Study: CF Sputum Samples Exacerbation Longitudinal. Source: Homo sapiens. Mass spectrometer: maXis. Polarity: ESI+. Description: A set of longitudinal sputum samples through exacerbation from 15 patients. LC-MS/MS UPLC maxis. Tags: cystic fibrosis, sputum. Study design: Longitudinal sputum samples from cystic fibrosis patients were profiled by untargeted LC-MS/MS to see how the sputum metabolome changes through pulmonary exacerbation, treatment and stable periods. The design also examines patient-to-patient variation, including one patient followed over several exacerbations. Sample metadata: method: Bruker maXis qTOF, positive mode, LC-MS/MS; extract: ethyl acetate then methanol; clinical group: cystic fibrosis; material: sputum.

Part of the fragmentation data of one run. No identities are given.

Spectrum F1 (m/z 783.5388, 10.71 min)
647.566 <100>, 184.075 <79>, 648.568 <63>, 226.953 <55>, 158.967 <48>, 649.594 <40>, 122.099 <34>, 515.887 <28>, 294.949 <26>, 151.138 <24>, 375.945 <24>, 159.978 <23>, 268.932 <22>, 382.302 <22>, 602.872 <22>, 255.943 <21>, 375.022 <21>, 444.912 <21>, 129.985 <21>, 568.354 <20>, 570.862 <20>, 726.544 <20>

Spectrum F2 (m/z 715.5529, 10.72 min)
647.568 <100>, 648.567 <79>, 184.077 <25>, 375.944 <20>, 226.956 <20>, 227.961 <19>, 649.589 <16>, 310.925 <14>, 649.569 <14>, 314.108 <13>, 378.917 <13>, 306.954 <13>, 135.002 <12>, 340.910 <12>, 447.940 <12>, 556.855 <12>, 503.316 <11>, 239.972 <11>, 378.944 <11>, 494.926 <11>, 712.568 <11>, 158.963 <11>

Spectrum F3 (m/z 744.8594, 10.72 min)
270.984 <100>, 336.935 <93>, 404.914 <76>, 226.956 <71>, 605.563 <63>, 184.075 <59>, 403.220 <45>, 405.936 <42>, 227.964 <39>, 651.899 <37>, 419.189 <37>, 502.883 <35>, 406.956 <35>, 574.844 <35>, 265.966 <34>, 129.990 <34>, 292.157 <34>, 447.313 <34>, 185.079 <33>, 472.912 <32>, 600.855 <32>, 741.528 <32>

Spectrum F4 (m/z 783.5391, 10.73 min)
184.074 <100>, 647.562 <65>, 226.956 <52>, 158.966 <38>, 725.523 <36>, 648.580 <33>, 378.930 <25>, 239.963 <24>, 781.100 <24>, 339.317 <22>, 718.749 <22>, 444.405 <22>, 216.931 <21>, 176.069 <21>, 304.973 <20>, 197.977 <20>, 544.358 <20>, 294.944 <19>, 398.877 <19>, 146.983 <19>, 260.956 <19>, 498.839 <19>

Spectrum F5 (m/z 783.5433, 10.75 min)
647.569 <100>, 184.076 <52>, 239.966 <36>, 226.956 <30>, 648.573 <28>, 158.967 <26>, 430.931 <26>, 362.923 <25>, 780.543 <24>, 363.298 <22>, 404.921 <21>, 650.604 <21>, 146.979 <21>, 720.853 <21>, 446.900 <19>, 243.936 <19>, 339.293 <19>, 298.918 <19>, 294.947 <18>, 443.943 <18>, 624.838 <18>, 598.852 <17>

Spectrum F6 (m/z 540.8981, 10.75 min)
200.955 <100>, 158.966 <39>, 197.978 <24>, 130.995 <22>, 408.835 <22>, 538.417 <21>, 538.602 <20>, 135.003 <20>, 378.348 <20>, 336.934 <20>, 268.941 <19>, 195.090 <19>, 266.925 <19>, 492.558 <19>, 226.958 <19>, 481.231 <18>, 228.051 <17>, 202.957 <17>, 352.183 <16>, 236.137 <16>, 435.247 <16>, 129.988 <15>

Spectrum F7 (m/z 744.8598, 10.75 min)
184.076 <100>, 226.953 <57>, 336.929 <43>, 265.964 <33>, 200.954 <30>, 404.921 <28>, 472.907 <27>, 606.567 <26>, 268.968 <21>, 248.889 <20>, 430.929 <18>, 459.052 <17>, 406.951 <17>, 359.111 <16>, 206.127 <16>, 437.900 <16>, 329.176 <16>, 164.006 <15>, 216.925 <15>, 362.939 <15>, 582.878 <15>, 333.949 <15>

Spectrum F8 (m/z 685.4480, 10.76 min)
685.440 <100>, 226.954 <59>, 683.430 <49>, 297.289 <35>, 151.133 <32>, 346.874 <29>, 293.151 <27>, 660.453 <27>, 237.107 <26>, 412.897 <26>, 414.257 <25>, 435.916 <25>, 298.919 <24>, 311.131 <24>, 481.196 <24>, 158.971 <23>, 579.362 <23>, 630.767 <23>, 256.976 <23>, 359.270 <23>, 682.499 <23>, 276.937 <22>

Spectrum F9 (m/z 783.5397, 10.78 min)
647.572 <100>, 648.570 <85>, 226.953 <40>, 184.074 <35>, 446.888 <33>, 781.588 <30>, 704.901 <24>, 441.201 <22>, 649.584 <22>, 243.049 <20>, 713.538 <20>, 337.355 <19>, 362.932 <19>, 602.837 <19>, 602.872 <19>, 498.924 <18>, 713.593 <18>, 534.858 <18>, 158.963 <18>, 434.886 <18>, 582.907 <17>, 705.794 <16>

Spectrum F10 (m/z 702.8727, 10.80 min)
226.955 <100>, 362.931 <33>, 294.943 <29>, 339.291 <13>, 228.967 <12>, 158.964 <11>, 227.954 <11>, 184.077 <7>, 588.803 <7>, 160.974 <7>, 205.040 <7>, 699.538 <7>, 699.573 <6>, 414.350 <6>, 669.975 <6>, 363.943 <6>, 340.047 <6>, 352.893 <6>, 401.169 <6>, 637.487 <6>, 348.986 <5>, 325.001 <5>

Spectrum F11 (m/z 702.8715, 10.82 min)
226.954 <100>, 362.934 <26>, 294.944 <18>, 339.293 <16>, 158.966 <12>, 227.959 <12>, 430.917 <11>, 184.077 <8>, 637.512 <8>, 295.950 <7>, 185.085 <6>, 242.931 <6>, 531.223 <6>, 106.952 <6>, 135.002 <6>, 337.276 <6>, 695.742 <6>, 563.562 <5>, 339.075 <5>, 111.118 <5>, 223.238 <5>, 123.084 <5>

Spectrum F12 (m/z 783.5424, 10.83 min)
647.567 <100>, 226.954 <56>, 184.076 <54>, 648.572 <51>, 158.965 <38>, 443.956 <32>, 336.933 <32>, 200.954 <30>, 378.919 <29>, 649.564 <27>, 270.990 <26>, 393.295 <24>, 151.133 <24>, 488.835 <24>, 447.908 <20>, 629.722 <20>, 362.938 <19>, 577.552 <19>, 179.068 <19>, 185.089 <19>, 187.155 <19>, 242.944 <19>

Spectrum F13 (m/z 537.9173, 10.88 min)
200.955 <100>, 129.988 <34>, 197.976 <34>, 158.981 <21>, 338.910 <20>, 418.045 <20>, 518.412 <20>, 535.475 <19>, 252.272 <19>, 226.955 <17>, 293.182 <17>, 322.741 <17>, 423.216 <17>, 502.839 <17>, 163.080 <16>, 305.216 <16>, 493.568 <15>, 282.285 <15>, 521.550 <15>, 142.945 <14>, 265.136 <14>, 265.965 <14>

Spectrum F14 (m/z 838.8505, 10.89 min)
430.918 <100>, 226.953 <66>, 498.910 <37>, 362.932 <33>, 294.942 <32>, 158.965 <27>, 566.895 <15>, 464.882 <11>, 120.989 <9>, 244.230 <9>, 566.860 <9>, 714.928 <9>, 175.033 <9>, 632.292 <9>, 600.933 <9>, 431.918 <9>, 696.740 <9>, 339.108 <8>, 265.965 <8>, 363.927 <8>, 613.650 <8>, 618.372 <8>

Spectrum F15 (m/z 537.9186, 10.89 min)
200.956 <100>, 129.989 <39>, 158.967 <39>, 265.969 <34>, 254.290 <31>, 197.983 <31>, 325.166 <30>, 492.549 <30>, 535.332 <30>, 333.244 <28>, 473.227 <28>, 282.319 <27>, 437.850 <27>, 283.303 <27>, 262.934 <26>, 266.964 <25>, 483.548 <25>, 316.150 <24>, 536.327 <24>, 493.558 <23>, 278.025 <22>, 235.104 <22>

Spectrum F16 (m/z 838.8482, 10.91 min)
226.955 <100>, 430.920 <91>, 362.932 <75>, 498.908 <21>, 200.959 <20>, 294.943 <20>, 364.939 <14>, 363.923 <14>, 270.979 <13>, 150.136 <12>, 511.498 <11>, 658.822 <11>, 663.812 <11>, 473.166 <10>, 406.963 <10>, 418.313 <10>, 646.797 <10>, 777.592 <10>, 162.057 <9>, 227.958 <9>, 158.965 <9>, 363.929 <9>

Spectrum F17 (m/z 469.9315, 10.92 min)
129.989 <100>, 158.964 <72>, 197.979 <51>, 280.926 <43>, 448.867 <43>, 286.898 <40>, 448.104 <40>, 264.117 <38>, 467.379 <37>, 123.047 <36>, 142.962 <36>, 220.091 <35>, 273.040 <35>, 200.955 <33>, 147.084 <32>, 467.555 <32>, 468.365 <32>, 146.985 <30>, 330.897 <29>, 385.180 <29>, 439.251 <29>, 265.967 <28>

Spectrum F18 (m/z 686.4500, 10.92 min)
686.440 <100>, 226.957 <47>, 404.911 <36>, 216.928 <33>, 573.761 <33>, 336.933 <32>, 274.881 <31>, 338.972 <30>, 548.834 <30>, 446.925 <28>, 265.098 <27>, 150.129 <27>, 638.241 <27>, 294.936 <26>, 425.139 <26>, 429.104 <26>, 461.182 <26>, 617.507 <26>, 176.994 <25>, 415.197 <25>, 270.979 <25>, 362.843 <25>

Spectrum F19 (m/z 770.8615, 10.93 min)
226.955 <100>, 362.927 <38>, 184.074 <31>, 294.944 <17>, 200.954 <16>, 158.965 <16>, 430.919 <14>, 98.907 <11>, 227.961 <10>, 227.006 <9>, 767.808 <9>, 500.877 <9>, 557.320 <9>, 703.459 <8>, 244.970 <7>, 605.554 <7>, 633.504 <7>, 364.928 <7>, 381.303 <7>, 336.931 <7>, 500.926 <7>, 660.806 <7>

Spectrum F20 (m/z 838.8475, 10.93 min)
430.922 <100>, 362.931 <53>, 226.955 <48>, 294.939 <30>, 498.903 <20>, 566.892 <19>, 158.965 <13>, 643.794 <11>, 768.571 <10>, 836.635 <10>, 412.861 <9>, 776.523 <9>, 431.072 <9>, 106.952 <9>, 341.156 <9>, 499.916 <9>, 769.599 <9>, 836.589 <9>, 432.925 <9>, 123.040 <8>, 566.932 <8>, 669.305 <8>

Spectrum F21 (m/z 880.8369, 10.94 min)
608.899 <100>, 540.877 <75>, 158.966 <70>, 878.592 <67>, 676.889 <61>, 811.616 <49>, 200.957 <48>, 212.119 <43>, 226.951 <41>, 745.837 <41>, 242.923 <41>, 810.699 <40>, 747.528 <39>, 610.917 <38>, 808.575 <38>, 336.967 <37>, 469.938 <37>, 605.904 <37>, 877.692 <37>, 430.915 <36>, 286.952 <35>, 474.908 <35>

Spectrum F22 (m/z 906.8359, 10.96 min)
430.924 <100>, 362.930 <80>, 226.957 <63>, 158.966 <46>, 294.936 <40>, 498.911 <34>, 499.893 <27>, 566.897 <25>, 364.938 <24>, 502.901 <20>, 768.583 <18>, 839.642 <18>, 183.171 <17>, 561.089 <17>, 452.204 <16>, 508.137 <16>, 748.813 <16>, 769.491 <16>, 162.049 <15>, 797.499 <15>, 200.957 <15>, 593.497 <15>

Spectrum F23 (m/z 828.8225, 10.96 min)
226.953 <100>, 430.919 <56>, 362.929 <56>, 420.890 <47>, 184.075 <42>, 378.921 <35>, 560.505 <34>, 486.919 <30>, 158.963 <27>, 826.677 <26>, 488.893 <25>, 490.872 <24>, 107.965 <23>, 354.915 <22>, 209.083 <22>, 146.983 <22>, 470.888 <22>, 612.852 <22>, 431.916 <21>, 387.288 <21>, 200.951 <20>, 267.130 <20>

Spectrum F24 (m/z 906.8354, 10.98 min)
430.920 <100>, 498.909 <63>, 362.932 <50>, 566.893 <48>, 226.955 <28>, 294.946 <24>, 770.501 <19>, 634.902 <18>, 558.866 <17>, 129.992 <17>, 696.546 <17>, 417.004 <16>, 653.546 <16>, 706.852 <16>, 161.113 <15>, 216.938 <15>, 431.919 <15>, 255.122 <13>, 519.872 <13>, 363.940 <13>, 502.076 <13>, 651.863 <13>

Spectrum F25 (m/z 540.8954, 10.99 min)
264.271 <100>, 200.954 <50>, 252.274 <20>, 282.285 <18>, 265.274 <16>, 158.961 <7>, 197.085 <7>, 129.990 <7>, 194.090 <7>, 123.044 <6>, 330.901 <6>, 254.291 <6>, 265.111 <6>, 490.506 <6>, 135.006 <6>, 492.548 <6>, 226.953 <6>, 367.163 <6>, 403.176 <6>, 510.351 <6>, 283.286 <6>, 501.416 <6>

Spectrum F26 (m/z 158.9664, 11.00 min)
146.088 <100>, 145.078 <50>, 132.068 <46>, 144.075 <42>, 118.065 <25>, 142.069 <18>, 46.908 <4>

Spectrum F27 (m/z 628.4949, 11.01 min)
560.506 <100>, 561.510 <49>, 562.521 <21>, 200.952 <13>, 226.961 <12>, 184.926 <11>, 158.966 <10>, 277.116 <10>, 271.116 <9>, 357.051 <8>, 336.934 <8>, 420.895 <8>, 151.133 <8>, 325.213 <8>, 502.875 <8>, 313.900 <8>, 339.009 <8>, 485.357 <8>, 560.450 <8>, 301.138 <7>, 581.812 <7>, 541.511 <7>

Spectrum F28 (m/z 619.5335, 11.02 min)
619.535 <100>, 265.969 <11>, 158.968 <10>, 617.472 <9>, 401.957 <9>, 617.430 <9>, 430.924 <9>, 609.084 <9>, 161.111 <8>, 337.157 <8>, 226.955 <8>, 155.063 <8>, 561.492 <8>, 230.930 <8>, 295.932 <8>, 365.160 <7>, 298.923 <7>, 417.927 <7>, 577.428 <7>, 412.905 <6>, 549.324 <6>, 617.516 <6>

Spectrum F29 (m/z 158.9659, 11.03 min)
146.084 <100>, 118.071 <66>, 145.074 <62>, 131.063 <44>, 133.960 <44>, 120.078 <34>

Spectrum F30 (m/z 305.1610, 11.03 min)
212.237 <100>, 305.159 <60>, 91.059 <54>, 291.202 <43>, 203.180 <40>, 201.140 <27>, 163.148 <22>, 165.954 <20>, 235.165 <9>, 131.043 <4>
